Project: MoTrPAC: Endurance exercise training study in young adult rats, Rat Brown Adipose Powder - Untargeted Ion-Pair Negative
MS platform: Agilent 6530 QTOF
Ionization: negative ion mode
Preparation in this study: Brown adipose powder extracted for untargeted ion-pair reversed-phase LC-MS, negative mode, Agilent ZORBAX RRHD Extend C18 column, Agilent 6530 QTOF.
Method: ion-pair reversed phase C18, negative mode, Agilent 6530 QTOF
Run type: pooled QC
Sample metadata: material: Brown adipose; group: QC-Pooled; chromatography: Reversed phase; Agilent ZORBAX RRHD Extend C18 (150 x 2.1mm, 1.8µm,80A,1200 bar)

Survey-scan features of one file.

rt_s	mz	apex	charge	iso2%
885	389.302	4.4e3	-	-
885	931.444	4.2e3	-	-
885	656.818	4.2e3	-	-
885	528.464	2.6e3	-	-
885	554.287	2.1e3	-	-
886	486.866	5.5e3	-	-
886	741.794	4.4e3	-	-
886	911.745	2.7e3	-	-
886	495.289	2.6e3	-	-
887	680.266	1.2e4	-	-
889	823.257	5.2e3	1	-
889	629.246	3.6e3	-	-
889	561.356	3.4e3	-	-
890	531.273	9.3e3	-	-
890	535.240	4.8e3	-	-
890	665.167	3.7e3	-	-
890	726.147	2.9e3	-	-
890	388.180	2.2e3	-	-
890	685.275	2.2e3	-	-
891	556.308	6.6e3	1	-
891	556.192	5.4e3	-	-
891	605.246	4.9e3	-	-
891	298.156	4.2e3	-	-
891	641.169	3.9e3	-	-
891	734.411	3.7e3	-	-
891	414.265	3.5e3	-	-
891	818.501	3.0e3	1	-
891	295.227	2.9e3	-	-
891	637.361	2.7e3	-	-
891	776.453	2.5e3	-	-
891	758.411	2.5e3	1	-
891	659.345	2.5e3	-	-
891	468.240	2.4e3	-	-
892	225.186	8.7e3	-	-
892	378.157	6.0e3	-	-
892	335.191	4.5e3	-	-
892	976.306	4.5e3	-	-
892	652.380	3.9e3	-	-
892	669.298	3.5e3	-	-
892	979.493	2.9e3	1	-
892	674.362	2.7e3	1	-
892	852.585	2.4e3	1	-
892	677.229	2.4e3	-	-
893	390.266	1.0e4	-	-
893	566.331	1.0e4	-	-
893	429.262	9.9e3	-	-
893	666.300	8.5e3	1	-
893	407.188	8.3e3	1	-
893	531.348	8.0e3	1	-
893	844.517	8.0e3	1	-
893	592.252	7.6e3	-	-
893	366.266	6.4e3	-	-
893	500.358	5.9e3	-	-
893	751.277	5.1e3	-	-
893	929.495	4.1e3	-	-
893	836.256	3.9e3	-	-
893	528.278	3.5e3	-	-
893	390.310	2.9e3	-	-
893	415.354	2.7e3	-	-
893	337.187	2.3e3	-	-
894	665.095	1.1e4	1	16
894	750.073	8.6e3	1	-
894	835.051	6.6e3	1	-
894	588.315	4.9e3	-	-
894	920.027	4.8e3	-	-
894	297.244	4.1e3	1	-
894	594.343	3.9e3	-	-
894	1005.007	3.7e3	1	-
894	503.334	2.8e3	-	-
894	829.524	2.4e3	-	-
894	1089.988	2.4e3	-	-
894	1098.246	2.2e3	-	-
896	651.377	1.0e4	-	-
896	673.358	8.1e3	-	-
896	892.516	7.8e3	1	-
896	850.468	7.8e3	-	-
896	694.235	7.3e3	-	-
896	758.335	5.3e3	1	-
896	843.313	5.1e3	1	-
896	412.163	4.1e3	-	-
896	303.233	3.9e3	-	-
896	779.212	3.9e3	-	-
896	594.302	3.8e3	-	-
896	573.323	3.4e3	-	-
896	928.291	3.3e3	1	-
896	864.189	3.2e3	-	-
896	1013.268	3.0e3	1	-
896	567.332	2.8e3	-	-
896	542.298	2.5e3	-	-
897	436.253	1.0e4	-	-
897	826.469	9.1e3	1	-
897	714.298	7.7e3	-	-
897	811.514	5.5e3	1	-
897	848.452	3.8e3	1	-
897	884.255	3.7e3	-	-
897	944.943	3.3e3	-	-
897	740.256	2.5e3	-	-
897	933.429	2.4e3	-	-
897	972.371	2.2e3	-	-
898	279.233	9.1e3	1	-
898	953.494	6.9e3	1	-
898	526.292	5.6e3	-	-
898	1001.562	4.6e3	-	-
898	1002.322	3.3e3	1	-
898	483.274	3.3e3	-	-
898	1038.470	3.3e3	-	-
898	1091.642	2.9e3	1	-
898	925.165	2.8e3	-	-
898	1068.617	2.8e3	-	-
898	482.348	2.7e3	-	-
898	1062.017	2.4e3	-	-
899	687.325	9.1e3	1	-
899	755.210	8.0e3	1	-
899	684.350	6.9e3	1	-
899	1128.587	6.8e3	1	-
899	945.230	6.6e3	1	-
899	1030.208	4.6e3	1	-
899	840.189	4.1e3	-	-
899	1114.627	3.6e3	-	-
899	854.501	3.3e3	1	-
899	446.288	3.2e3	-	-
899	1115.185	3.1e3	-	-
900	656.266	8.2e3	1	-
900	275.202	7.4e3	1	-
900	1104.587	5.0e3	1	-
900	741.246	4.6e3	-	-
900	213.186	3.4e3	-	-
900	399.250	3.0e3	-	-
900	1189.564	2.7e3	-	-
900	826.225	2.3e3	-	-
901	557.362	9.0e3	1	-
901	655.421	7.8e3	1	18
901	543.307	6.3e3	-	-
901	540.333	5.6e3	-	-
901	948.369	4.9e3	1	-
901	546.284	4.7e3	-	-
901	1090.620	4.4e3	-	-
901	731.210	4.3e3	1	-
901	620.357	3.8e3	-	-
902	660.349	1.1e4	1	12
902	646.233	6.9e3	1	-
902	412.252	6.4e3	1	-
902	844.516	6.3e3	-	-
902	1080.586	6.1e3	1	20
902	504.307	5.3e3	1	-
902	1097.677	4.4e3	1	-
902	830.501	4.0e3	1	-
902	1165.565	3.0e3	1	-
902	1052.337	2.9e3	1	-
902	564.332	2.7e3	-	-
902	554.301	2.6e3	-	-
902	816.190	2.2e3	-	-
903	881.569	7.5e3	1	-
903	349.206	5.7e3	-	-
903	271.228	4.7e3	-	-
903	557.293	4.6e3	-	-
903	966.547	3.0e3	-	-
903	816.485	2.4e3	1	-
904	1006.208	7.9e3	1	-
904	858.532	7.5e3	1	-
904	532.194	5.4e3	-	-
904	1091.186	4.8e3	1	-
904	617.171	4.8e3	-	-
904	943.510	3.8e3	1	-
904	671.353	3.8e3	1	-
904	1176.163	3.7e3	1	-
904	444.240	2.9e3	-	-
904	702.148	2.5e3	-	-
905	251.202	1.1e4	-	-
905	433.237	4.1e3	1	-
905	496.231	4.0e3	-	-
905	852.236	3.6e3	1	-
905	409.308	2.6e3	-	-
905	614.332	2.4e3	-	-
905	679.305	2.3e3	-	-
906	1028.338	7.4e3	1	20
906	472.303	5.1e3	-	-
906	567.290	5.1e3	-	-
906	767.259	4.8e3	1	-
906	696.250	3.0e3	-	-
906	937.215	2.2e3	-	-
907	424.178	1.1e4	-	-
907	307.195	1.1e4	1	-
907	405.261	6.7e3	-	-
907	611.272	5.7e3	1	-
907	628.361	5.4e3	1	-
907	544.282	5.3e3	-	-
907	647.321	5.3e3	-	-
907	342.265	4.4e3	-	-
907	569.322	3.3e3	-	-
907	1076.651	3.1e3	-	-
907	716.313	2.8e3	-	-
907	464.279	2.6e3	-	-
907	570.320	2.5e3	-	-
908	897.231	1.1e4	-	-
908	982.208	6.7e3	-	-
908	1052.652	6.5e3	1	-
908	639.325	4.7e3	-	-
908	469.292	4.2e3	-	-
908	1137.629	4.1e3	-	-
